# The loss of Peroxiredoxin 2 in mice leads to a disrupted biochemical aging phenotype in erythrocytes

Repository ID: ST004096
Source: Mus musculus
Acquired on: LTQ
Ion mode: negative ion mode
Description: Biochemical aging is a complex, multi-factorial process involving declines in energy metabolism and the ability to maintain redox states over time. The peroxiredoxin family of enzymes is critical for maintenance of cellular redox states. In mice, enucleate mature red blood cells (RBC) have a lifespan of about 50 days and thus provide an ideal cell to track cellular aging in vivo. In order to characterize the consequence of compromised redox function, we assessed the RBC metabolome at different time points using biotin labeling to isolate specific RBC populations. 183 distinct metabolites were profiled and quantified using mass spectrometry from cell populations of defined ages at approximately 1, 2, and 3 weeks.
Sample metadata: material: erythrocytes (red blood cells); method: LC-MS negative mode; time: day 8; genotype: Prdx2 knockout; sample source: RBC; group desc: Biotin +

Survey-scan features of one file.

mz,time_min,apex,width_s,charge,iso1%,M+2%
661.8,1.32,6.8e5,1,1,23,5
218.1,1.39,4.6e4,1,1,13,4
133.2,1.41,7.2e5,2,1,8,-
194.8,1.41,3.5e4,2,1,10,-
179.0,1.41,1.5e4,2,1,23,-
224.1,1.46,1.3e4,2,1,18,-
138.1,1.53,4.4e4,2,-,-,-
435.0,1.80,3.4e4,2,1,23,11
240.1,1.88,1.8e4,2,1,23,-
172.2,1.89,5.2e5,2,1,9,1
233.8,1.89,1.8e4,2,1,14,7
344.9,1.89,1.3e4,2,1,17,-
435.0,1.92,1.6e4,2,1,18,13
178.1,1.98,1.4e4,2,-,-,-
208.2,2.15,1.8e6,2,1,11,1
417.0,2.15,2.3e5,2,1,27,5
625.6,2.15,6.2e4,2,1,25,7
254.0,2.15,4.5e4,2,-,-,-
207.3,2.16,1.6e5,2,-,-,-
416.0,2.16,2.7e4,3,-,-,-
359.1,2.22,1.8e4,2,1,17,4
192.1,2.24,1.3e4,2,1,18,-
558.8,2.47,1.4e4,3,1,36,-
115.2,2.55,1.9e4,4,-,-,-
122.9,2.65,1.2e5,229,-,-,-
213.0,2.88,4.6e4,3,-,-,-
274.8,2.88,3.0e4,2,1,6,-
198.1,2.90,2.5e6,2,1,11,-
200.1,2.90,7.5e5,2,1,10,1
396.7,2.90,1.3e5,3,1,31,-
398.8,2.90,8.7e4,2,1,16,19
259.7,2.90,8.5e4,2,1,24,-
243.8,2.90,3.3e4,2,1,22,28
261.8,2.90,3.1e4,2,1,3,-
226.1,3.09,2.0e4,2,-,-,-
106.5,3.10,1.7e4,7,-,-,-
242.0,3.13,4.1e5,2,1,13,-
244.0,3.13,3.8e5,2,1,10,1
486.7,3.13,3.0e4,2,1,30,-
484.6,3.13,1.7e4,2,-,-,-
